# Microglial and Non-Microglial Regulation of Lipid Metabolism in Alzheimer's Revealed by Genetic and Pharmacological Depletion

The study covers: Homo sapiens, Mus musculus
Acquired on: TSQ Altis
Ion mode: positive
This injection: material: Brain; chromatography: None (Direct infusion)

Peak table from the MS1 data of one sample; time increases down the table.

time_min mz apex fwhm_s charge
0.06 625.8 2.5e5 4 -
0.08 728.2 3.0e5 3 -
0.08 713.0 2.8e5 5 -
0.09 624.0 2.4e5 6 -
0.10 624.8 3.3e5 7 -
0.11 881.8 2.4e5 8 -
0.13 654.9 2.8e5 6 -
0.18 668.1 2.8e5 3 -
0.18 556.0 3.6e5 2 -
0.19 721.5 4.3e5 5 -
0.19 504.3 2.6e5 7 -
0.19 534.9 2.6e5 4 -
0.20 554.8 2.6e5 4 -
0.23 555.3 3.4e5 16 -
0.23 586.6 2.7e5 4 -
0.23 958.2 2.6e5 3 -
0.24 508.3 3.1e5 8 -
0.25 610.9 2.5e5 3 -
0.26 928.8 3.2e5 3 -
0.26 944.3 3.1e5 4 -
0.27 577.9 2.8e5 3 -
0.28 662.7 2.6e5 5 -
0.29 914.2 3.3e5 4 -
0.30 759.9 4.8e5 4 -
0.30 715.0 2.5e5 4 -
0.31 508.1 3.5e5 11 -
0.31 864.2 2.6e5 4 -
0.32 530.2 1.1e6 3 -
0.32 531.2 8.0e5 3 -
0.32 908.5 4.1e5 6 -
0.32 606.9 3.9e5 5 -
0.32 642.8 3.8e5 6 -
0.33 617.6 4.5e5 3 -
0.33 684.7 3.7e5 11 -
0.33 668.7 3.3e5 4 -
0.33 551.0 8.3e5 4 -
0.33 921.3 4.0e5 2 -
0.33 650.9 3.4e5 4 -
0.33 664.4 3.1e5 29 -
0.34 552.7 4.0e5 15 -
0.34 567.6 3.6e5 4 -
0.34 551.4 3.5e5 5 -
0.34 579.2 3.3e5 11 -
0.34 595.8 3.1e5 5 -
0.34 865.8 2.8e5 8 -
0.35 684.4 3.2e5 7 -
0.35 907.5 2.7e5 16 -
0.36 728.4 6.4e5 4 -
0.36 577.1 4.3e5 9 -
0.36 638.8 3.2e5 7 -
0.36 616.0 2.5e5 4 -
0.37 655.3 5.4e5 9 -
0.37 554.9 4.4e5 19 -
0.37 512.8 3.3e5 5 -
0.37 653.7 3.1e5 4 -
0.37 548.1 2.5e5 4 -
0.37 519.8 2.5e5 5 -
0.38 564.8 5.1e5 3 -
0.38 704.7 3.7e5 8 -
0.38 596.7 3.6e5 12 -
0.38 938.7 3.1e5 4 -
0.38 635.7 3.0e5 3 -
0.38 521.1 7.5e5 2 -
0.38 522.2 4.8e5 3 -
0.38 572.9 4.8e5 6 -
0.38 941.6 4.2e5 8 -
0.38 526.9 3.6e5 4 -
0.38 661.9 3.1e5 4 -
0.39 573.9 5.4e5 6 -
0.39 924.6 3.1e5 18 -
0.39 580.9 3.0e5 2 -
0.39 521.8 2.9e5 4 -
0.39 636.9 2.9e5 6 -
0.40 626.4 4.7e5 4 -
0.40 534.6 3.7e5 10 -
0.40 904.1 3.3e5 8 -
0.40 932.5 2.9e5 13 -
0.41 553.3 1.0e6 5 -
0.41 649.2 5.8e5 32 -
0.41 976.5 3.2e5 12 1
0.41 974.5 3.1e5 13 -
0.42 670.4 6.3e5 2 -
0.42 535.6 3.8e5 9 -
0.42 723.9 3.7e5 5 -
0.42 672.9 3.4e5 3 -
0.42 703.1 3.2e5 7 -
0.42 513.9 2.6e5 5 -
0.42 926.2 2.5e5 7 -
0.43 717.4 5.9e5 41 -
0.43 956.3 3.9e5 4 -
0.43 551.8 3.8e5 8 -
0.43 847.2 3.8e5 7 -
0.43 641.2 2.8e5 7 -
0.43 985.9 2.7e5 4 -
0.43 592.0 2.6e5 4 -
0.43 587.8 4.5e5 6 -
0.43 642.4 3.5e5 26 -
0.43 919.7 3.2e5 7 -
0.44 610.1 6.5e5 3 -
0.44 611.2 5.3e5 11 -
0.44 578.0 3.1e5 12 -
0.45 515.2 9.5e5 13 -
0.45 649.4 4.3e5 8 -
0.45 615.4 3.7e5 15 -
0.45 623.6 2.4e5 12 -
0.46 513.3 8.2e5 4 1
0.46 934.5 5.3e5 3 -
0.46 672.2 4.0e5 8 -
0.46 660.0 2.9e5 9 -
0.47 530.5 3.9e5 4 -
0.47 881.7 3.8e5 4 -
0.48 728.0 4.7e5 5 -
0.48 599.1 4.5e5 6 -
0.48 727.5 3.5e5 20 -
0.48 729.6 3.5e5 10 -
0.48 578.3 2.7e5 6 -
0.49 552.2 5.0e5 5 -
0.49 640.2 4.8e5 9 -
0.49 531.6 3.1e5 7 -
0.49 646.7 2.7e5 5 -
0.49 518.2 5.8e5 2 -
0.49 518.9 5.4e5 8 -
0.49 557.6 5.1e5 17 -
0.49 730.8 3.4e5 4 -
0.49 867.0 2.6e5 8 -
0.50 715.3 5.9e5 6 -
0.50 584.2 5.4e5 12 -
0.50 585.1 5.1e5 2 -
0.50 583.5 4.9e5 6 -
0.50 633.0 2.7e5 5 -
0.50 542.8 2.5e5 7 -
0.51 550.9 6.0e5 5 -
0.51 587.4 4.1e5 5 -
0.51 554.0 3.9e5 10 -
0.51 609.0 3.2e5 13 -
0.51 647.8 3.2e5 4 -
0.51 717.0 2.8e5 6 -
0.51 668.0 2.6e5 5 -
0.51 619.9 2.6e5 8 -
0.52 940.9 2.8e5 4 -
0.52 924.4 2.4e5 8 -
0.53 560.3 5.5e5 31 -
0.53 591.3 4.0e5 13 -
0.53 639.8 3.3e5 10 -
0.53 928.9 3.2e5 4 -
0.53 585.6 2.9e5 22 -
0.53 714.1 2.5e5 6 -
0.54 531.2 7.4e5 3 -
0.54 532.2 6.8e5 6 -
0.54 628.4 3.3e5 19 -
0.54 802.1 3.2e5 6 -
0.54 958.5 3.2e5 13 -
0.54 616.0 2.8e5 7 -
0.54 595.8 2.7e5 5 -
0.54 652.8 2.7e5 6 -
0.54 634.3 4.3e5 17 -
0.54 711.2 3.0e5 13 -
0.54 660.1 2.9e5 5 -
0.54 999.3 2.5e5 5 -
0.55 558.4 4.8e5 14 -
0.55 611.5 4.1e5 8 -
0.55 686.9 4.0e5 3 -
0.55 895.7 2.4e5 5 -
0.56 577.4 4.4e5 20 -
0.56 908.7 3.6e5 5 -
0.56 512.8 3.6e5 8 -
0.56 591.7 3.5e5 7 -
0.56 653.8 2.7e5 9 -
0.56 869.9 2.6e5 4 -
0.56 663.0 2.5e5 10 -
0.57 572.4 8.1e5 23 -
0.57 645.1 6.1e5 3 -
0.57 576.1 4.3e5 5 -
0.57 551.7 3.9e5 4 -
0.57 578.6 3.7e5 19 -
0.57 715.6 3.1e5 3 -
0.57 933.2 2.4e5 4 -
0.58 559.4 8.4e5 10 -
0.58 593.3 8.3e5 17 -
0.58 592.3 5.6e5 11 -
0.58 579.0 3.3e5 12 -
0.58 712.0 2.8e5 11 -
0.58 531.7 2.6e5 3 -
0.58 975.5 2.5e5 6 -
0.59 533.2 5.1e5 15 -
0.59 661.1 3.3e5 5 -
0.59 850.1 3.1e5 5 -
0.59 887.1 2.9e5 6 -
0.59 617.1 5.3e5 7 -
0.59 606.4 3.6e5 16 -
0.59 684.3 3.5e5 7 -
0.59 827.9 3.3e5 4 -
0.59 978.4 2.8e5 26 1
0.60 560.6 4.2e5 3 -
0.60 659.2 3.2e5 6 -
0.60 542.3 2.9e5 29 -
0.61 549.3 8.6e5 35 -
0.61 554.4 5.7e5 30 -
0.61 621.0 3.8e5 3 -
0.61 672.2 2.7e5 9 -
0.62 536.2 3.5e5 9 -
0.62 999.5 2.9e5 4 -
0.62 592.0 2.8e5 3 -
0.62 910.7 2.8e5 9 -
0.62 974.8 2.7e5 4 -
0.62 918.5 2.6e5 278 -
0.62 709.0 2.6e5 6 -
0.63 640.5 4.9e5 21 -
0.63 515.7 3.4e5 2 -
0.63 620.4 2.8e5 25 -
0.63 921.5 2.4e5 14 -
0.64 595.1 4.2e5 18 -
0.64 978.8 2.7e5 6 -
0.64 986.5 2.6e5 7 -
0.64 514.0 3.6e5 4 -
0.64 685.9 3.3e5 5 -
0.64 956.5 3.1e5 28 -
0.64 586.5 3.0e5 18 -
0.64 872.1 2.4e5 4 -
0.65 589.1 6.9e5 3 -
0.65 657.9 3.3e5 4 -
0.65 967.5 2.6e5 11 1
0.66 616.5 4.1e5 13 -
0.66 673.4 3.3e5 24 -
0.66 992.5 3.1e5 7 -
0.66 888.2 3.0e5 9 -
0.66 619.9 2.5e5 4 -
0.67 961.6 6.7e5 3 1
0.67 555.8 6.6e5 28 -
0.67 572.2 6.6e5 15 -
0.67 990.5 4.1e5 20 -
0.67 644.4 3.5e5 23 -
0.67 963.5 3.3e5 29 -
0.67 500.3 3.3e5 22 -
0.67 900.2 2.6e5 3 -
0.68 515.2 6.9e5 20 -
0.68 516.2 5.8e5 25 -
0.68 606.8 3.4e5 3 -
0.68 534.1 3.1e5 23 -
0.68 632.7 2.7e5 8 -
0.68 718.9 2.6e5 8 -
0.68 895.1 2.5e5 11 -
0.69 509.2 1.6e6 17 -
0.69 705.4 1.3e6 6 -
0.69 926.5 4.4e5 8 -
0.69 704.3 3.7e5 12 -
0.69 577.9 3.3e5 10 -
0.69 845.6 3.2e5 6 -
0.69 608.5 3.1e5 7 -
0.69 928.0 3.0e5 5 -
0.69 881.6 2.9e5 8 -
0.69 686.5 1.1e6 11 -
0.69 645.1 6.6e5 4 -
0.69 519.5 4.4e5 13 -
0.69 659.6 4.2e5 18 -
0.69 581.2 3.6e5 32 -
0.69 606.0 3.5e5 5 -
0.69 934.7 3.4e5 12 -
0.69 977.8 2.9e5 5 -
0.69 727.5 2.9e5 3 -
0.69 924.4 2.6e5 9 -
0.69 987.6 2.6e5 14 -
0.69 628.8 2.6e5 8 -
0.69 521.8 2.5e5 5 -
0.69 628.0 2.5e5 15 -
0.70 546.3 7.5e5 5 -
0.70 517.2 4.9e5 33 -
0.70 561.3 4.8e5 32 -
0.70 640.6 4.7e5 12 -
0.70 634.6 3.9e5 7 -
0.70 596.7 3.5e5 3 -
0.70 970.7 3.0e5 11 -
0.70 672.4 2.8e5 266 -
0.70 950.1 2.8e5 12 -
0.70 905.2 2.5e5 4 -
0.71 557.4 6.2e5 26 -
0.71 927.5 4.8e5 6 -
0.71 590.3 4.8e5 31 -
0.71 928.9 3.9e5 3 -
0.71 660.2 3.7e5 7 -
0.71 886.4 3.5e5 22 -
0.71 626.3 3.4e5 278 -
0.71 599.0 3.2e5 6 -
0.71 637.8 2.9e5 5 -
0.71 954.3 2.6e5 9 -
0.71 543.0 2.6e5 6 -
0.71 985.6 2.5e5 8 -
0.72 570.9 7.9e5 5 -
0.72 556.6 7.2e5 37 -
0.72 645.8 5.0e5 4 -
0.72 531.6 4.1e5 6 -
0.72 512.0 4.0e5 14 -
0.72 949.5 3.7e5 6 -
0.72 726.4 3.6e5 11 -
0.72 666.1 3.3e5 20 -
0.72 678.7 3.3e5 6 -
0.72 921.6 3.1e5 9 -
0.72 880.3 2.8e5 6 -
0.72 667.6 2.7e5 11 -
0.72 966.6 2.4e5 23 -
0.73 701.2 5.6e5 6 -
0.73 600.0 3.6e5 12 -
0.73 638.8 3.5e5 9 -
0.73 733.2 3.4e5 10 -
0.73 757.8 3.4e5 5 -
0.73 642.5 3.4e5 13 -
0.73 599.3 3.4e5 28 -
0.73 902.4 3.2e5 7 -
0.73 665.4 3.2e5 16 -
0.74 559.0 1.0e6 16 -
0.74 745.5 8.1e5 4 -
0.74 642.8 3.9e5 19 -
0.74 907.5 3.8e5 13 -
0.74 982.5 3.5e5 277 -
0.74 636.9 3.4e5 5 -
0.74 624.9 3.3e5 3 -
0.74 727.8 2.9e5 5 -
0.74 972.5 2.7e5 27 -
0.74 970.3 2.6e5 9 -
0.74 954.5 4.3e5 267 -
0.74 659.3 4.0e5 7 -
0.74 613.0 3.6e5 5 -
0.74 885.5 3.5e5 18 -
0.74 588.3 3.1e5 19 -
0.74 895.8 2.8e5 9 -
0.74 924.1 2.5e5 9 -
0.74 976.0 2.5e5 13 -
0.74 581.9 2.5e5 14 -
0.75 560.8 4.3e5 8 -
0.75 579.3 3.9e5 15 -
0.75 710.5 3.4e5 14 -
0.75 756.8 3.4e5 7 -
0.75 518.5 3.2e5 9 -
0.75 647.0 2.9e5 13 -
0.75 980.2 2.8e5 6 -
0.75 610.7 2.8e5 7 -
0.75 991.5 2.8e5 289 -
0.75 979.4 2.7e5 5 -
0.75 989.2 2.6e5 7 -
0.75 881.4 2.5e5 12 -
0.76 870.2 4.5e5 6 -
0.76 820.2 4.1e5 6 -
0.76 555.4 4.1e5 7 -
0.76 570.0 2.8e5 10 -
0.76 978.5 2.6e5 263 -
0.76 984.4 2.6e5 272 -
0.77 613.4 1.0e6 16 -
0.77 535.3 5.4e5 15 -
0.77 748.7 3.6e5 5 -
0.77 754.8 3.0e5 3 -
0.77 995.3 2.5e5 10 -
0.78 508.3 8.7e5 4 -
0.78 685.1 4.7e5 8 -
0.78 600.3 4.6e5 260 -
0.78 853.9 4.5e5 6 -
0.78 536.4 4.2e5 18 -
0.78 714.4 4.2e5 9 -
0.78 580.5 3.8e5 5 -
0.78 643.7 3.8e5 260 -
0.78 514.4 3.8e5 11 -
0.78 684.2 3.7e5 6 -
0.78 691.6 3.6e5 5 -
0.78 716.1 3.3e5 4 -
0.78 878.2 2.5e5 5 -
0.79 559.3 8.1e5 11 -
0.79 557.9 5.2e5 8 -
0.79 562.5 4.8e5 5 -
0.79 578.4 4.7e5 11 -
0.79 684.5 4.5e5 274 -
0.79 602.3 4.5e5 14 -
0.79 516.9 4.4e5 15 -
0.79 587.4 4.0e5 16 -
0.79 526.8 3.9e5 6 -
0.79 719.0 3.1e5 5 -
0.79 977.4 2.9e5 261 -
0.79 936.3 2.9e5 8 -
0.79 894.2 2.8e5 3 -
0.79 720.9 2.8e5 7 -
0.79 962.9 2.5e5 3 -
0.79 532.7 6.1e5 14 -
0.79 576.9 6.1e5 22 1
0.79 580.2 5.2e5 12 -
0.79 537.3 4.6e5 25 -
0.79 534.4 3.7e5 6 -
0.79 935.6 3.1e5 14 -
0.79 970.5 3.0e5 267 -
0.79 703.0 2.8e5 5 -
0.80 569.4 1.0e6 17 -
0.80 567.6 3.6e5 5 -
0.80 635.4 3.3e5 276 -
0.80 604.8 3.2e5 6 -
0.80 729.7 3.2e5 8 -
0.80 861.7 3.2e5 4 -
0.80 935.4 2.7e5 12 -
0.81 558.8 7.2e5 12 -
0.81 701.5 6.3e5 274 -
0.81 576.3 5.9e5 25 1
0.81 636.3 5.4e5 21 -
0.81 710.9 4.5e5 4 -
0.81 730.1 4.1e5 9 -
